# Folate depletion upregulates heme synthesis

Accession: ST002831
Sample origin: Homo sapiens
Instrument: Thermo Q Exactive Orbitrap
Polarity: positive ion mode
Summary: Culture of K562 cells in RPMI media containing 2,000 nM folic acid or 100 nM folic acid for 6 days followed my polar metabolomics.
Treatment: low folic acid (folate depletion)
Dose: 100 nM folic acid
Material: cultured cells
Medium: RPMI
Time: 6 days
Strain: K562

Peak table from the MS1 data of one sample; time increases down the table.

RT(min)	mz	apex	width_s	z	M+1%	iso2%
1.65	740.522	9.8e5	17	1	45	-
1.65	742.537	9.8e5	17	1	48	-
1.65	858.599	8.8e5	13	1	58	-
1.65	840.645	8.6e5	15	1	52	-
1.65	764.558	8.5e5	15	1	51	-
1.65	738.506	7.6e5	13	-	-	-
1.65	87.175	7.5e5	9	-	-	-
1.65	89.618	7.3e5	13	-	-	-
1.65	87.509	7.3e5	17	-	-	-
1.65	882.601	7.3e5	9	1	43	-
1.65	880.585	7.3e5	13	1	59	-
1.65	820.584	7.1e5	13	1	56	-
1.65	464.374	6.9e5	13	-	-	-
1.65	429.373	6.2e5	13	-	-	-
1.65	89.954	6.1e5	13	-	-	-
1.65	89.841	5.6e5	15	-	-	-
1.65	81.618	5.5e5	11	-	-	-
1.65	86.950	5.3e5	15	-	-	-
1.65	842.660	5.3e5	19	-	-	-
1.65	654.332	5.2e5	9	-	-	-
1.65	87.063	4.9e5	15	-	-	-
1.65	84.730	4.7e5	15	-	-	-
1.65	682.363	4.7e5	9	-	-	-
1.65	818.569	4.7e5	11	-	-	-
1.65	828.552	4.4e5	13	-	-	-
1.65	778.574	4.3e5	13	-	-	-
1.65	822.634	4.3e5	13	-	-	-
1.65	878.569	3.9e5	9	-	-	-
1.65	89.617	3.8e5	13	-	-	-
1.65	78.503	3.8e5	15	-	-	-
1.65	780.586	3.8e5	9	-	-	-
1.65	87.287	3.7e5	11	-	-	-
1.65	816.588	3.7e5	13	-	-	-
1.65	884.614	3.7e5	11	-	-	-
1.65	86.728	3.6e5	13	-	-	-
1.65	89.729	3.5e5	11	-	-	-
1.65	92.733	3.5e5	13	-	-	-
1.65	89.952	3.1e5	13	-	-	-
1.65	190.145	3.0e5	15	-	-	-
1.65	87.062	3.0e5	13	-	-	-
1.65	92.509	2.9e5	11	-	-	-
1.65	87.174	2.7e5	13	-	-	-
1.65	738.540	2.6e5	9	-	-	-
1.65	82.731	2.6e5	9	-	-	-
1.65	92.844	2.5e5	9	-	-	-
1.65	82.956	2.4e5	9	-	-	-
1.65	81.617	2.3e5	13	-	-	-
1.65	87.621	2.3e5	11	-	-	-
1.65	81.729	2.0e5	9	-	-	-
1.65	85.170	1.9e5	9	-	-	-
1.65	82.954	1.7e5	11	-	-	-
1.69	790.571	1.2e6	17	-	-	-
1.69	796.582	1.1e6	15	1	42	-
1.69	279.159	1.0e6	15	-	-	-
1.69	84.283	9.2e5	17	-	-	-
1.69	690.542	9.0e5	17	1	48	-
1.69	81.506	8.4e5	15	-	-	-
1.69	84.732	8.3e5	15	-	-	-
1.69	812.670	7.7e5	19	-	-	-
1.69	822.599	6.8e5	15	-	-	-
1.69	692.558	6.7e5	17	1	61	-
1.69	761.515	6.3e5	17	-	-	-
1.69	690.505	6.0e5	15	-	-	-
1.69	81.504	4.3e5	15	-	-	-
1.69	740.557	2.7e5	11	-	-	-
1.69	700.527	2.6e5	9	-	-	-
1.69	82.951	2.6e5	11	-	-	-
1.69	536.166	2.4e5	13	-	-	-
1.72	769.555	1.2e6	19	-	-	-
1.72	399.250	1.0e6	13	-	-	-
1.72	776.581	8.4e5	13	-	-	-
1.72	773.624	7.1e5	17	-	-	-
1.72	769.592	6.9e5	17	-	-	-
1.72	761.659	6.1e5	17	-	-	-
1.72	702.540	5.3e5	17	-	-	-
1.72	78.174	5.0e5	15	-	-	-
1.72	752.521	4.9e5	11	-	-	-
1.72	692.522	4.5e5	15	-	-	-
1.72	726.539	4.2e5	9	-	-	-
1.72	352.321	4.1e5	9	-	-	-
1.72	776.609	3.5e5	15	-	-	-
1.72	167.034	3.3e5	9	-	-	-
1.72	728.521	3.2e5	15	-	-	-
1.72	383.400	2.9e5	9	-	-	-
1.72	802.628	2.9e5	13	-	-	-
1.72	170.097	2.3e5	9	-	-	-
1.76	811.665	1.5e6	19	-	-	-
1.76	401.341	1.5e6	17	-	-	-
1.76	813.683	1.4e6	28	1	40	-
1.76	81.393	1.0e6	17	-	-	-
1.76	785.648	7.5e5	24	-	-	-
1.76	689.559	5.9e5	13	-	-	-
1.76	437.373	5.6e5	11	-	-	-
1.76	336.326	5.2e5	11	-	-	-
1.76	729.591	4.8e5	17	-	-	-
1.76	574.416	3.9e5	11	-	-	-
1.76	731.605	3.9e5	11	-	-	-
1.76	791.625	3.2e5	15	-	-	-
1.76	78.173	2.9e5	13	-	-	-
1.80	304.175	1.2e6	11	-	-	-
1.80	327.008	1.1e6	15	-	-	-
1.80	415.211	6.4e5	13	-	-	-
1.80	374.144	6.3e5	9	-	-	-
1.80	486.363	5.4e5	11	-	-	-
1.80	249.185	4.0e5	15	-	-	-
1.80	516.375	3.7e5	11	-	-	-
1.80	98.984	3.2e5	9	-	-	-
1.80	484.190	2.9e5	9	-	-	-
1.80	387.193	2.8e5	11	-	-	-
1.83	393.114	1.4e6	9	-	-	-
1.83	235.081	1.2e6	11	-	-	-
1.83	568.340	1.2e6	15	1	40	-
1.83	570.356	1.2e6	13	-	-	-
1.83	356.352	1.2e6	19	1	22	-
1.83	203.055	8.9e5	15	-	-	-
1.83	228.149	8.7e5	11	-	-	-
1.83	316.321	8.2e5	19	-	-	-
1.83	472.348	6.2e5	13	-	-	-
1.83	530.390	3.8e5	11	-	-	-
1.83	442.337	3.6e5	9	-	-	-
1.83	308.134	1.7e5	11	-	-	-
1.87	392.155	1.5e6	11	-	-	-
1.87	347.097	1.5e6	11	-	-	-
1.87	432.114	1.3e6	11	-	-	-
1.87	316.103	1.3e6	30	-	-	-
1.87	460.145	1.2e6	11	-	-	-
1.87	358.077	1.2e6	11	-	-	-
1.87	544.340	1.1e6	17	1	31	-
1.87	358.113	1.1e6	28	-	-	-
1.87	414.306	9.7e5	13	-	-	-
1.87	370.280	8.5e5	11	-	-	-
1.87	458.332	7.8e5	11	-	-	-
1.87	428.322	7.8e5	9	-	-	-
1.87	241.071	6.7e5	9	-	-	-
1.87	546.356	6.1e5	13	-	-	-
1.87	370.077	6.1e5	17	-	-	-
1.87	379.171	5.6e5	13	-	-	-
1.87	384.296	4.8e5	9	-	-	-
1.87	232.154	4.7e5	9	-	-	-
1.87	510.356	4.0e5	15	-	-	-
1.87	358.368	3.9e5	17	-	-	-
1.87	177.128	3.3e5	13	-	-	-
1.87	390.139	3.3e5	9	-	-	-
1.90	314.087	1.3e6	34	-	-	-
1.90	111.081	1.2e6	9	-	-	-
1.90	348.129	1.2e6	13	-	-	-
1.90	309.227	1.2e6	11	-	-	-
1.90	169.013	1.1e6	11	-	-	-
1.90	330.337	9.3e5	22	-	-	-
1.90	444.150	8.4e5	11	-	-	-
1.90	123.081	7.7e5	15	-	-	-
1.90	259.045	7.6e5	9	-	-	-
1.90	237.196	7.5e5	112	-	-	-
1.90	334.113	7.4e5	32	-	-	-
1.90	400.291	7.4e5	11	-	-	-
1.90	109.065	7.3e5	9	-	-	-
1.90	161.045	6.3e5	15	-	-	-
1.90	384.093	5.3e5	13	-	-	-
1.90	158.154	5.3e5	11	-	-	-
1.90	214.180	5.1e5	13	-	-	-
1.90	273.254	5.1e5	13	-	-	-
1.90	482.325	4.1e5	13	-	-	-
1.90	211.169	4.0e5	11	-	-	-
1.90	370.113	3.9e5	13	-	-	-
1.90	123.117	2.7e5	9	-	-	-
1.94	303.071	1.3e6	11	-	-	-
1.94	113.060	1.3e6	19	-	-	-
1.94	418.098	1.2e6	11	-	-	-
1.94	319.066	1.1e6	9	-	-	-
1.94	234.134	1.1e6	11	-	-	-
1.94	210.040	9.4e5	9	-	-	-
1.94	356.264	8.9e5	9	-	-	-
1.94	210.076	8.3e5	11	-	-	-
1.94	346.113	8.3e5	17	-	-	-
1.94	494.325	7.0e5	15	-	-	-
1.94	328.066	6.7e5	13	-	-	-
1.94	339.238	6.6e5	9	-	-	-
1.94	353.098	6.1e5	15	-	-	-
1.94	271.129	5.7e5	13	-	-	-
1.94	287.076	5.6e5	13	-	-	-
1.94	260.113	4.1e5	15	-	-	-
1.94	306.082	2.9e5	9	-	-	-
1.97	239.066	1.5e6	15	-	-	-
1.97	395.166	1.2e6	11	-	-	-
1.97	338.145	1.1e6	11	-	-	-
1.97	405.150	8.8e5	11	-	-	-
1.97	360.129	8.3e5	13	-	-	-
1.97	402.103	7.9e5	17	-	-	-
1.97	328.103	7.2e5	26	-	-	-
1.97	445.145	7.0e5	11	-	-	-
1.97	270.097	6.8e5	13	-	-	-
1.97	435.125	6.6e5	11	-	-	-
1.97	564.359	6.3e5	9	-	-	-
1.97	257.066	6.2e5	9	-	-	-
1.97	386.275	6.0e5	9	-	-	-
1.97	329.098	5.8e5	32	-	-	-
1.97	323.145	5.3e5	11	-	-	-
1.97	302.305	5.0e5	15	-	-	-
1.97	296.077	4.9e5	13	-	-	-
1.97	354.082	4.9e5	17	-	-	-
1.97	263.076	4.3e5	15	-	-	-
1.97	375.140	3.8e5	11	-	-	-
1.97	315.119	3.4e5	13	-	-	-
1.97	392.119	3.4e5	13	-	-	-
2.01	315.071	1.4e6	11	-	-	-
2.01	281.196	1.2e6	9	-	-	-
2.01	283.044	1.1e6	17	-	-	-
2.01	241.082	1.1e6	13	-	-	-
2.01	123.008	1.0e6	9	-	-	-
2.01	326.087	9.4e5	15	-	-	-
2.01	116.034	9.0e5	9	-	-	-
2.01	191.055	8.5e5	9	-	-	-
2.01	520.335	8.5e5	15	-	-	-
2.01	297.072	8.2e5	15	-	-	-
2.01	413.119	7.7e5	11	-	-	-
2.01	310.113	7.7e5	15	-	-	-
2.01	385.088	7.0e5	9	-	-	-
2.01	350.145	6.1e5	11	-	-	-
2.01	334.077	4.4e5	13	-	-	-
2.01	346.077	3.9e5	13	-	-	-
2.03	308.098	5.3e5	26	-	-	-
2.05	356.098	1.5e6	19	-	-	-
2.05	274.274	1.4e6	21	-	-	-
2.05	171.149	1.4e6	13	-	-	-
2.05	476.307	1.4e6	11	-	-	-
2.05	159.029	1.4e6	9	-	-	-
2.05	432.281	1.3e6	11	-	-	-
2.05	347.108	1.1e6	11	-	-	-
2.05	219.050	1.1e6	11	-	-	-
2.05	342.082	1.1e6	13	-	-	-
2.05	324.071	7.3e5	17	-	-	-
2.05	361.124	6.6e5	15	-	-	-
2.05	226.035	6.5e5	17	-	-	-
2.05	268.103	6.4e5	11	-	-	-
2.05	240.087	5.9e5	13	-	-	-
2.05	408.150	5.7e5	11	-	-	-
2.05	338.087	4.4e5	11	-	-	-
2.05	339.082	4.3e5	24	-	-	-
2.05	359.108	4.2e5	9	-	-	-
2.05	312.108	4.1e5	11	-	-	-
2.05	236.113	3.5e5	9	-	-	-
2.07	308.134	2.4e5	6	-	-	-
2.08	295.150	1.3e6	13	-	-	-
2.08	271.093	1.1e6	69	-	-	-
2.08	194.045	9.6e5	15	-	-	-
2.08	330.082	8.4e5	32	-	-	-
2.08	284.076	8.2e5	28	-	-	-
2.08	339.140	6.8e5	9	-	-	-
2.08	173.045	5.9e5	13	-	-	-
2.08	152.034	5.8e5	9	-	-	-
2.08	211.108	5.8e5	13	-	-	-
2.08	376.124	5.2e5	19	-	-	-
2.08	436.145	5.1e5	9	-	-	-
2.08	268.081	5.0e5	28	-	-	-
2.08	299.087	4.3e5	15	-	-	-
2.08	300.290	3.7e5	13	-	-	-
2.12	141.018	1.4e6	11	-	-	-
2.12	154.050	1.1e6	17	-	-	-
2.12	194.118	8.5e5	13	-	-	-
2.12	394.135	8.1e5	15	-	-	-
2.12	253.082	7.9e5	19	-	-	-
2.12	113.023	7.7e5	13	-	-	-
2.12	154.014	6.4e5	9	-	-	-
2.12	280.103	3.9e5	17	-	-	-
2.15	88.039	1.2e6	9	-	-	-
2.15	169.013	1.1e6	11	-	-	-
2.15	151.050	1.0e6	13	-	-	-
2.15	188.092	1.0e6	17	-	-	-
2.15	241.034	9.0e5	17	-	-	-
2.15	132.066	8.9e5	13	-	-	-
2.15	251.066	8.6e5	19	-	-	-
2.15	235.071	6.8e5	11	-	-	-
2.15	280.045	5.9e5	9	-	-	-
2.15	217.071	5.5e5	11	-	-	-
2.19	357.129	1.4e6	15	-	-	-
2.19	273.061	1.2e6	13	-	-	-
2.19	233.078	1.1e6	9	-	-	-
2.19	180.029	9.4e5	13	-	-	-
2.19	263.124	9.2e5	9	-	-	-
2.19	286.055	8.5e5	17	-	-	-
2.19	146.045	7.8e5	9	-	-	-
2.19	372.092	6.4e5	28	-	-	-
2.19	174.040	6.3e5	9	-	-	-
2.19	293.077	6.1e5	13	-	-	-
2.19	287.124	5.5e5	15	-	-	-
2.23	180.102	1.4e6	11	-	-	-
2.23	289.056	1.4e6	9	-	-	-
2.23	182.081	1.3e6	9	-	-	-
2.23	227.103	1.3e6	13	-	-	-
2.23	199.024	1.3e6	9	-	-	-
2.23	395.166	1.2e6	9	-	-	-
2.23	276.108	1.1e6	24	-	-	-
2.23	301.103	1.1e6	17	-	-	-
2.23	313.103	1.1e6	13	-	-	-
2.23	197.045	1.1e6	13	-	-	-
2.23	407.130	1.1e6	11	-	-	-
2.23	285.108	1.0e6	26	-	-	-
2.23	333.129	1.0e6	21	-	-	-
2.23	287.087	1.0e6	13	-	-	-
2.23	257.077	1.0e6	21	-	-	-
2.23	315.119	9.7e5	11	-	-	-
2.23	168.066	9.2e5	34	-	-	-
2.23	231.050	9.0e5	9	-	-	-
2.23	165.066	8.7e5	11	-	-	-
2.23	327.119	8.7e5	13	-	-	-
2.23	255.097	8.4e5	21	-	-	-
2.23	311.087	7.7e5	28	-	-	-
2.23	269.113	7.7e5	15	-	-	-
2.23	304.066	7.6e5	11	-	-	-
2.23	363.140	7.3e5	11	-	-	-
2.23	230.102	7.1e5	13	-	-	-
2.23	245.066	7.1e5	17	-	-	-
2.23	265.082	7.1e5	11	-	-	-
2.23	327.082	6.3e5	30	-	-	-
2.23	389.119	5.7e5	9	-	-	-
2.23	138.055	5.5e5	17	-	-	-
2.23	255.061	5.3e5	21	-	-	-
2.23	274.056	5.3e5	11	-	-	-
2.23	282.061	5.2e5	24	-	-	-
2.23	247.093	5.0e5	32	-	-	-
2.23	296.076	4.7e5	11	-	-	-
2.23	374.108	4.5e5	11	-	-	-
2.23	366.140	4.4e5	9	-	-	-
2.23	229.071	4.1e5	11	-	-	-
2.26	213.051	1.3e6	11	-	-	-
2.26	273.108	1.3e6	19	-	-	-
2.26	352.088	1.2e6	9	-	-	-
2.26	192.160	1.2e6	6	-	-	-
2.26	90.055	9.8e5	9	-	-	-
2.26	126.055	9.8e5	13	-	-	-
2.26	246.061	9.7e5	19	-	-	-
2.26	378.103	9.6e5	17	-	-	-
2.26	343.113	9.2e5	21	-	-	-
2.26	117.055	9.1e5	11	-	-	-
2.26	158.081	9.0e5	19	-	-	-
2.26	196.024	8.6e5	11	-	-	-
2.26	295.093	8.5e5	30	-	-	-
2.26	335.061	8.0e5	11	-	-	-
2.26	157.050	7.3e5	15	-	-	-
2.26	271.045	7.3e5	9	-	-	-
2.26	254.077	7.1e5	9	-	-	-
2.26	123.055	6.4e5	11	-	-	-
2.26	310.092	6.3e5	13	-	-	-
2.26	355.114	6.1e5	21	-	-	-
2.26	297.108	5.9e5	34	-	-	-
2.26	315.082	5.9e5	11	-	-	-
2.26	215.056	5.7e5	15	-	-	-
2.26	317.098	5.5e5	32	-	-	-
2.26	268.045	5.4e5	13	-	-	-
2.26	323.124	5.4e5	11	-	-	-
2.26	430.098	5.4e5	9	-	-	-
2.26	345.129	5.1e5	32	-	-	-
2.26	383.109	5.0e5	24	-	-	-
2.26	306.082	4.6e5	24	-	-	-
2.26	391.135	4.5e5	26	-	-	-
2.26	308.087	4.4e5	10	-	-	-
2.26	423.162	4.2e5	19	-	-	-
2.26	323.088	4.1e5	11	-	-	-
2.30	217.082	1.2e6	11	-	-	-
2.30	404.119	1.0e6	15	-	-	-
2.30	322.077	9.7e5	15	-	-	-
2.30	269.077	8.4e5	21	-	-	-
2.30	333.093	5.4e5	13	-	-	-
2.30	392.119	5.4e5	9	-	-	-
2.30	324.108	5.1e5	9	-	-	-
2.30	271.151	3.4e5	9	-	-	-
2.33	302.123	8.4e5	24	-	-	-
2.33	183.040	8.3e5	19	-	-	-
2.33	343.006	7.8e5	11	-	-	-
2.33	244.118	5.9e5	13	-	-	-
2.33	255.014	5.6e5	13	-	-	-
2.33	190.108	4.4e5	21	-	-	-
2.33	267.098	4.4e5	39	-	-	-
2.33	280.103	4.3e5	24	-	-	-
2.33	152.034	4.2e5	39	-	-	-
2.37	174.076	1.5e6	34	-	-	-
2.37	195.077	1.0e6	19	-	-	-
2.37	195.040	9.4e5	15	-	-	-
2.37	145.050	8.8e5	13	-	-	-
2.37	303.119	8.0e5	26	-	-	-
2.37	212.092	7.7e5	9	-	-	-
2.37	127.039	5.8e5	15	-	-	-
2.37	265.032	4.2e5	11	-	-	-
2.37	348.129	4.0e5	15	-	-	-
2.37	416.082	3.2e5	24	-	-	-
2.37	235.101	3.1e5	9	-	-	-
2.37	414.103	2.7e5	11	-	-	-
2.37	372.092	2.7e5	11	-	-	-
2.37	223.071	2.6e5	13	-	-	-
2.37	299.124	2.5e5	11	-	-	-
2.40	222.088	5.7e5	19	-	-	-
2.40	170.081	4.1e5	13	-	-	-
2.40	96.044	3.7e5	9	-	-	-
2.40	272.295	3.3e5	26	-	-	-
2.40	268.139	3.3e5	11	-	-	-
2.40	270.108	3.1e5	9	-	-	-
2.40	210.197	3.0e5	97	-	-	-
2.40	266.066	2.5e5	15	-	-	-
2.40	308.134	1.5e5	6	-	-	-
2.44	121.076	1.1e6	13	-	-	-
